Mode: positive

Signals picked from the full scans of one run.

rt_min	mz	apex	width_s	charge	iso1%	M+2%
17.53	562.534	1.7e2	10	-	-	-
17.53	498.907	1.4e2	4	-	-	-
17.53	612.604	1.2e2	3	-	-	-
17.54	620.617	2.6e2	8	-	-	-
17.54	554.567	1.7e2	5	-	-	-
17.54	538.534	1.7e2	4	-	-	-
17.54	574.530	1.2e2	6	-	-	-
17.55	622.629	2.6e2	18	-	-	-
17.55	580.589	2.2e2	6	-	-	-
17.55	616.579	1.6e2	10	-	-	-
17.55	548.518	1.6e2	20	-	-	-
17.55	605.585	1.2e2	6	-	-	-
17.55	534.507	1.2e2	4	-	-	-
17.55	598.602	1.1e2	5	-	-	-
17.55	608.612	2.5e2	6	1	51	-
17.55	676.687	1.5e2	5	-	-	-
17.55	536.516	1.4e2	5	-	-	-
17.55	633.605	1.3e2	14	-	-	-
17.56	618.600	2.2e2	16	-	-	-
17.56	632.618	2.0e2	6	-	-	-
17.56	650.650	1.9e2	6	-	-	-
17.56	526.536	1.4e2	15	-	-	-
17.56	623.615	1.4e2	15	-	-	-
17.56	770.841	1.4e2	7	-	-	-
17.57	115.089	1.3e2	67	-	-	-
17.57	656.610	1.1e2	4	-	-	-
17.59	568.585	1.5e2	3	-	-	-
17.61	467.108	1.9e2	3	-	-	-
17.61	609.597	1.3e2	8	-	-	-
17.62	592.575	1.5e2	4	-	-	-
17.64	568.577	1.3e2	4	-	-	-
17.66	362.932	2.4e2	5	-	-	-
17.66	1246.776	1.9e2	10	-	-	-
17.66	632.600	1.4e2	4	-	-	-
17.66	662.651	1.4e2	4	-	-	-
17.67	770.857	4.5e2	8	-	-	-
17.67	838.853	3.9e2	6	-	-	-
17.67	906.835	3.8e2	11	-	-	-
17.67	1042.811	2.8e2	11	-	-	-
17.67	1110.802	2.6e2	9	-	-	-
17.68	634.887	4.0e2	11	-	-	-
17.68	838.847	3.6e2	10	-	-	-
17.68	158.969	2.6e2	17	-	-	-
17.68	1314.729	1.7e2	6	-	-	-
17.69	430.919	5.1e2	12	-	-	-
17.69	498.908	3.7e2	12	-	-	-
17.69	974.831	3.2e2	11	-	-	-
17.69	624.650	1.4e2	4	-	-	-
17.69	678.682	1.2e2	3	-	-	-
17.70	226.955	5.5e2	19	-	-	-
17.70	702.871	4.6e2	11	-	-	-
17.70	1382.735	1.2e2	8	-	-	-
17.71	1178.777	1.9e2	7	-	-	-
17.72	158.967	2.2e2	4	-	-	-
17.72	592.586	1.9e2	9	-	-	-
17.72	650.653	1.8e2	5	-	-	-
17.72	632.615	1.7e2	6	-	-	-
17.72	741.871	1.1e2	4	-	-	-
17.73	634.633	1.8e2	3	-	-	-
17.74	606.592	1.9e2	4	-	-	-
17.74	602.569	1.3e2	6	-	-	-
17.74	554.560	1.3e2	3	-	-	-
17.74	623.619	1.0e2	4	-	-	-
17.75	610.623	1.6e2	8	-	-	-
17.75	660.637	1.5e2	9	-	-	-
17.75	550.533	1.3e2	5	-	-	-
17.76	608.612	1.9e2	3	-	-	-
17.76	552.553	1.6e2	3	-	-	-
17.77	616.570	1.4e2	5	-	-	-
17.77	536.523	1.4e2	4	-	-	-
17.77	690.689	1.2e2	7	-	-	-
17.77	604.580	2.0e2	10	-	-	-
17.77	620.617	2.0e2	7	-	-	-
17.77	606.599	2.0e2	6	-	-	-
17.77	582.592	1.6e2	8	1	49	-
17.77	664.658	1.5e2	2	-	-	-
17.77	562.530	1.4e2	8	-	-	-
17.77	548.513	1.4e2	5	-	-	-
17.77	579.564	1.1e2	3	-	-	-
17.79	634.621	1.6e2	3	-	-	-
17.79	662.666	1.5e2	7	-	-	-
17.79	658.628	1.1e2	2	-	-	-
17.81	453.795	6.4e2	2	-	-	-
17.81	146.984	2.1e2	5	-	-	-
17.82	149.956	6.6e2	2	-	-	-
17.82	153.953	2.8e2	3	-	-	-
17.82	102.034	2.8e2	2	-	-	-
17.82	144.987	2.4e2	4	-	-	-
17.82	306.893	1.9e2	2	-	-	-
17.82	309.877	1.7e2	2	-	-	-
17.82	102.510	1.5e2	3	-	-	-
17.83	151.956	3.0e2	2	-	-	-
17.83	128.957	1.7e2	8	-	-	-
17.85	182.982	6.0e2	4	-	-	-
17.85	147.973	1.6e2	14	-	-	-
17.86	287.890	2.7e2	4	-	-	-
17.87	141.958	9.0e2	7	-	-	-
17.87	154.991	2.6e2	6	-	-	-
17.87	258.887	2.0e2	4	-	-	-
17.88	182.985	6.2e2	7	-	-	-
